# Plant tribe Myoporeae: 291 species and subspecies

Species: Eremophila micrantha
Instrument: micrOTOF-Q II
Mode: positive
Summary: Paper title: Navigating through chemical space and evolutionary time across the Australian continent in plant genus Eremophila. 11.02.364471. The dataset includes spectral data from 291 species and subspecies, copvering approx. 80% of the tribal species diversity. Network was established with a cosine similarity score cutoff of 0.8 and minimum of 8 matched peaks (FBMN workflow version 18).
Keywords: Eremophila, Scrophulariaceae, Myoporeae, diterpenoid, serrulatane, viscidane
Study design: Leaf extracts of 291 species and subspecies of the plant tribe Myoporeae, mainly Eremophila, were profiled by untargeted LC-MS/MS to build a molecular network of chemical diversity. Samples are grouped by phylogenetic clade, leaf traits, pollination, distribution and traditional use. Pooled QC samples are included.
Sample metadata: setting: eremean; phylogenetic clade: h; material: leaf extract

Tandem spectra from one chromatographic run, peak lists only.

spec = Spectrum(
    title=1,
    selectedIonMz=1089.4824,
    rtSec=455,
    MZ=[331.179, 332.178, 349.183, 509.238, 510.251, 527.248, 528.256, 529.246, 545.257, 546.260],
    abundance=[26, 7, 7, 50, 10, 89, 25, 9, 100, 42]
)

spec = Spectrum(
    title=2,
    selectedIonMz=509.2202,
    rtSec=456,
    MZ=[81.069, 131.050, 132.053, 147.046, 149.058, 151.108, 275.099, 293.101, 294.101, 329.164],
    abundance=[9, 100, 8, 8, 8, 10, 9, 31, 7, 15]
)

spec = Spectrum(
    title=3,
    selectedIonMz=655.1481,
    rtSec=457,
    MZ=[131.044, 177.055, 177.100, 178.055, 317.065, 318.068, 339.115, 496.390, 515.476],
    abundance=[5, 17, 5, 7, 100, 23, 6, 5, 7]
)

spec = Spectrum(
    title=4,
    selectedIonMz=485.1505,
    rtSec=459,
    MZ=[71.049, 85.029, 129.055, 131.047, 147.063, 177.056, 178.059, 179.066, 287.122, 339.109],
    abundance=[10, 51, 27, 10, 8, 100, 8, 7, 7, 20]
)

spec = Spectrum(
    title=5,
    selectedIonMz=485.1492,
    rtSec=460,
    MZ=[71.049, 85.030, 129.056, 131.052, 145.030, 147.071, 177.056, 178.058, 179.064, 339.107],
    abundance=[30, 39, 20, 8, 7, 8, 100, 11, 7, 27]
)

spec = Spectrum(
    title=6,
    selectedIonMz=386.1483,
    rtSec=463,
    MZ=[81.065, 133.087, 159.135, 179.036, 180.045, 197.057, 197.117, 283.097, 284.100, 333.171],
    abundance=[6, 6, 5, 96, 9, 6, 5, 100, 25, 6]
)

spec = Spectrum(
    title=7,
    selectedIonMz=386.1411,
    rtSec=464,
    MZ=[97.063, 131.087, 179.036, 180.035, 189.166, 198.177, 283.099, 284.101, 285.151, 299.220],
    abundance=[3, 3, 67, 9, 3, 3, 100, 13, 3, 4]
)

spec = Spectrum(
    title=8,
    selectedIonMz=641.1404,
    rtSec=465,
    MZ=[145.029, 147.041, 163.039, 177.056, 178.055, 245.131, 303.055, 321.093, 339.106, 340.111],
    abundance=[7, 4, 4, 100, 16, 4, 12, 11, 9, 6]
)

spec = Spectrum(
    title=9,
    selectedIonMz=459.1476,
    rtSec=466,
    MZ=[79.053, 93.070, 103.055, 104.058, 121.065, 122.069, 131.050, 132.051, 149.060, 150.064],
    abundance=[5, 20, 54, 6, 100, 10, 58, 8, 70, 8]
)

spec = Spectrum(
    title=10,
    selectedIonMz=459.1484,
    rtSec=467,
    MZ=[79.055, 93.070, 103.054, 104.058, 121.065, 122.068, 131.049, 132.053, 149.060, 150.063],
    abundance=[5, 20, 53, 4, 100, 7, 57, 5, 65, 6]
)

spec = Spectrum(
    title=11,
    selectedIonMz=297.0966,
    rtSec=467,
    MZ=[77.041, 79.054, 91.055, 93.069, 103.055, 104.057, 105.050, 121.066, 131.049, 149.064],
    abundance=[15, 10, 37, 57, 100, 12, 5, 96, 74, 11]
)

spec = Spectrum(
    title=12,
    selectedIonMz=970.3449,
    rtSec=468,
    MZ=[131.046, 149.059, 279.103, 280.101, 297.111, 298.115, 459.164, 460.170, 494.201, 495.201],
    abundance=[5, 11, 18, 5, 92, 15, 100, 29, 32, 9]
)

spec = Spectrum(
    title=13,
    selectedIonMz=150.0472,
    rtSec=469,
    MZ=[77.038, 78.045, 79.056, 91.054, 93.072, 95.049, 103.055, 104.060, 105.042, 131.048],
    abundance=[100, 14, 9, 46, 9, 8, 89, 7, 13, 11]
)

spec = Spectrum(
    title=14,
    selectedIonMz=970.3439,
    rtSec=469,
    MZ=[149.060, 279.101, 297.112, 298.115, 441.157, 459.165, 460.169, 461.165, 494.201, 495.200],
    abundance=[17, 20, 100, 19, 5, 100, 31, 5, 25, 8]
)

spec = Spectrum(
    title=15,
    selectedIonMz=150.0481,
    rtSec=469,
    MZ=[65.039, 77.039, 78.045, 79.053, 91.055, 93.070, 95.049, 103.055, 105.045, 131.053],
    abundance=[10, 100, 12, 9, 57, 12, 10, 82, 14, 8]
)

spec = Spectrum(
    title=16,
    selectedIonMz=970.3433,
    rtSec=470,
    MZ=[149.059, 279.103, 280.105, 297.111, 298.113, 459.166, 460.169, 461.167, 494.200, 495.203],
    abundance=[13, 20, 6, 92, 14, 100, 25, 4, 21, 7]
)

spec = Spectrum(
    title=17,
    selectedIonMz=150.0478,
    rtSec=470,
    MZ=[77.039, 79.057, 81.029, 91.055, 93.067, 103.054, 104.059, 105.045, 121.062, 131.053],
    abundance=[100, 10, 11, 46, 12, 96, 13, 10, 11, 20]
)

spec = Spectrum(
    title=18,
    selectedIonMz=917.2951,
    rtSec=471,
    MZ=[121.068, 131.049, 149.060, 150.068, 279.101, 280.100, 297.113, 298.113, 299.112, 459.169],
    abundance=[15, 29, 86, 9, 66, 11, 100, 12, 7, 10]
)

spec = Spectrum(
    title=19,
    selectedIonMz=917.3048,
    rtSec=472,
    MZ=[121.065, 131.049, 149.061, 150.064, 279.102, 280.104, 297.112, 298.112, 459.157, 460.172],
    abundance=[15, 44, 93, 15, 73, 15, 100, 16, 20, 9]
)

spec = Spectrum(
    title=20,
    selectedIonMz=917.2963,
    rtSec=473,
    MZ=[121.064, 131.049, 149.061, 150.063, 279.105, 280.109, 297.111, 298.112, 459.166, 459.245],
    abundance=[15, 30, 85, 8, 51, 9, 100, 16, 17, 10]
)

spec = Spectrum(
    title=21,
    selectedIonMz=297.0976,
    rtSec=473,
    MZ=[77.039, 79.054, 91.055, 93.069, 103.054, 121.065, 122.066, 131.049, 132.052, 149.062],
    abundance=[18, 13, 35, 68, 100, 85, 10, 78, 7, 10]
)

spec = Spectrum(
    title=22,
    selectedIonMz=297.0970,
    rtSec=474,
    MZ=[77.040, 79.056, 91.054, 93.069, 103.055, 121.066, 122.069, 131.050, 132.058, 149.061],
    abundance=[24, 10, 36, 66, 98, 96, 13, 100, 6, 17]
)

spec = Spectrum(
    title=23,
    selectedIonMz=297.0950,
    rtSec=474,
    MZ=[77.039, 79.054, 91.055, 93.070, 94.078, 95.049, 103.054, 121.065, 131.051, 149.061],
    abundance=[20, 14, 23, 79, 7, 8, 100, 99, 68, 14]
)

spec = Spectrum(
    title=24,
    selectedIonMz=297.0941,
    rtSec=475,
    MZ=[77.038, 79.053, 91.054, 92.058, 93.070, 103.055, 104.056, 121.064, 131.050, 149.060],
    abundance=[17, 17, 37, 8, 81, 78, 12, 100, 76, 15]
)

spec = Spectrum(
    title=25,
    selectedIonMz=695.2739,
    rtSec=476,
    MZ=[97.028, 167.033, 168.037, 177.055, 207.136, 245.081, 291.089, 292.097, 292.144, 309.092],
    abundance=[23, 100, 8, 77, 27, 20, 80, 11, 9, 55]
)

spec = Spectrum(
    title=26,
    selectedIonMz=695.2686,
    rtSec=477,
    MZ=[97.028, 167.034, 177.056, 178.069, 207.136, 245.081, 291.086, 292.092, 309.096, 310.102],
    abundance=[39, 72, 65, 7, 28, 7, 100, 14, 31, 6]
)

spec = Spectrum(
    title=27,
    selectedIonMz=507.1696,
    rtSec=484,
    MZ=[103.056, 131.049, 132.050, 149.059, 177.056, 179.068, 197.085, 275.088, 293.100, 294.102],
    abundance=[4, 100, 12, 19, 10, 8, 8, 13, 19, 5]
)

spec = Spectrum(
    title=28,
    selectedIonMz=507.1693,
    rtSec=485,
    MZ=[127.041, 131.049, 132.054, 149.062, 177.055, 179.071, 197.081, 275.091, 293.099, 294.106],
    abundance=[4, 100, 13, 18, 8, 8, 5, 18, 23, 7]
)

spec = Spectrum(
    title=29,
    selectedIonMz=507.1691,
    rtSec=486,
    MZ=[127.041, 131.049, 132.051, 149.062, 177.053, 179.072, 197.079, 275.096, 293.101, 294.101],
    abundance=[4, 100, 8, 15, 6, 12, 7, 11, 18, 4]
)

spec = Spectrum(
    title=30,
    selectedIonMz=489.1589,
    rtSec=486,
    MZ=[131.051, 132.052, 147.038, 149.059, 167.135, 177.051, 179.071, 197.085, 275.092, 309.095],
    abundance=[100, 10, 8, 17, 7, 6, 7, 9, 11, 9]
)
